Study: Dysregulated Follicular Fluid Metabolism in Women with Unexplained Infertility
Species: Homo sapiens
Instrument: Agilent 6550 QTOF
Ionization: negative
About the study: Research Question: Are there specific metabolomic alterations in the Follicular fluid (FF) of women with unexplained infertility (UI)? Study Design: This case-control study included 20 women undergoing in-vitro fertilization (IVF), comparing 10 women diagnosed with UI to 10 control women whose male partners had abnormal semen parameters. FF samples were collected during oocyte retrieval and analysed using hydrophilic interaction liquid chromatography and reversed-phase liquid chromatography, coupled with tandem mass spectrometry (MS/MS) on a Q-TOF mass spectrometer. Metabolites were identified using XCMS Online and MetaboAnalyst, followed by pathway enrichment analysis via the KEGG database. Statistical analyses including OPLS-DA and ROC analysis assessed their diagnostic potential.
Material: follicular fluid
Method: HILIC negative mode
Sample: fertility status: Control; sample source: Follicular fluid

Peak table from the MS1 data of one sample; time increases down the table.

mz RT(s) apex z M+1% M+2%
115.9168 1056 3.9e3 - - -
136.8594 1056 2.8e3 - - -
709.0764 1056 2.4e3 - - -
210.9265 1056 2.3e3 - - -
616.0503 1056 2.0e3 - - -
773.1377 1056 1.6e3 - - -
194.9005 1059 4.0e3 - - -
208.9292 1063 4.0e3 - - -
234.9151 1063 3.8e3 - - -
292.8846 1063 3.0e3 1 16 21
286.9051 1063 2.9e3 1 18 64
172.9530 1063 2.3e3 - - -
232.9187 1064 1.1e4 - - -
708.0768 1064 5.1e3 - - -
154.9428 1064 3.3e3 - - -
827.1098 1065 2.4e3 1 52 -
233.9182 1065 1.9e3 - - -
171.8265 1068 2.0e3 - - -
142.9686 1068 1.9e3 - - -
799.1186 1070 1.3e4 1 49 -
167.8320 1070 2.8e3 - - -
169.8293 1073 3.7e3 - - -
135.8909 1078 3.1e3 - - -
140.9719 1082 2.0e3 - - -
410.2131 1086 1.8e3 - - -
117.9248 1093 1.7e3 - - -
116.9248 1100 1.2e4 - - -
327.0188 1113 1.7e3 - - -
844.5482 1119 2.2e3 - - -
331.0899 1125 2.7e3 - - -
818.5291 1125 1.9e3 1 57 -
827.1096 1125 1.8e3 - - -
794.5281 1128 3.0e3 - - -
822.5535 1128 2.1e3 1 47 -
816.5177 1128 1.7e3 - - -
821.5509 1132 2.0e3 - - -
238.0451 1132 1.9e3 - - -
846.5587 1134 1.8e3 - - -
326.0231 1136 7.3e3 - - -
820.5472 1144 3.8e3 - - -
792.5182 1144 3.1e3 - - -
162.0153 1144 2.9e3 - - -
254.0396 1147 3.9e3 - - -
282.0343 1152 4.9e3 - - -
123.8981 1156 1.9e3 - - -
394.2731 1161 5.9e3 - - -
190.0097 1161 2.4e3 - - -
366.2420 1168 3.0e3 - - -
396.2702 1168 2.0e3 - - -
251.0306 1171 1.7e3 - - -
357.0818 1193 2.4e3 - - -
367.2360 1195 4.9e3 1 22 -
709.0794 1201 1.8e3 - - -
821.6106 1225 2.6e3 - - -
845.6157 1225 2.5e3 1 62 -
470.9822 1232 2.0e3 - - -
847.6320 1235 1.1e4 1 48 -
368.9735 1235 2.7e3 - - -
850.6387 1235 2.5e3 1 64 -
452.9872 1235 2.5e3 - - -
482.9812 1235 1.7e3 - - -
514.9871 1235 1.7e3 - - -
438.9781 1235 1.6e3 - - -
388.9787 1239 3.3e3 - - -
432.9855 1239 1.9e3 - - -
464.9872 1239 1.9e3 - - -
420.9842 1239 1.8e3 - - -
737.5224 1239 1.8e3 1 54 56
390.9754 1239 1.7e3 - - -
406.9725 1239 1.7e3 - - -
372.9857 1239 1.6e3 - - -
370.9870 1242 3.0e3 - - -
242.9817 1242 2.3e3 - - -
318.9766 1242 2.2e3 - - -
400.9805 1242 2.0e3 - - -
819.5996 1242 1.9e3 1 69 -
502.9866 1242 1.8e3 - - -
434.9922 1242 1.7e3 - - -
484.9916 1242 1.7e3 - - -
350.9816 1245 3.5e3 - - -
332.9908 1245 2.5e3 - - -
338.9830 1245 2.4e3 - - -
382.9882 1245 1.6e3 - - -
849.6364 1248 5.2e3 - - -
268.9798 1248 3.1e3 - - -
371.0982 1248 2.3e3 - - -
300.9855 1248 2.2e3 - - -
256.9798 1251 2.6e3 - - -
288.9857 1251 2.3e3 - - -
666.0440 1253 2.9e3 - - -
148.9487 1253 2.2e3 - - -
238.9893 1254 2.5e3 - - -
320.9906 1254 1.7e3 - - -
206.9846 1254 1.7e3 - - -
149.9903 1259 1.2e4 - - -
100.9429 1262 2.4e4 - - -
698.8999 1263 3.7e3 - - -
648.9038 1264 2.6e3 - - -
700.8960 1265 1.6e3 - - -
532.9174 1270 2.8e3 - - -
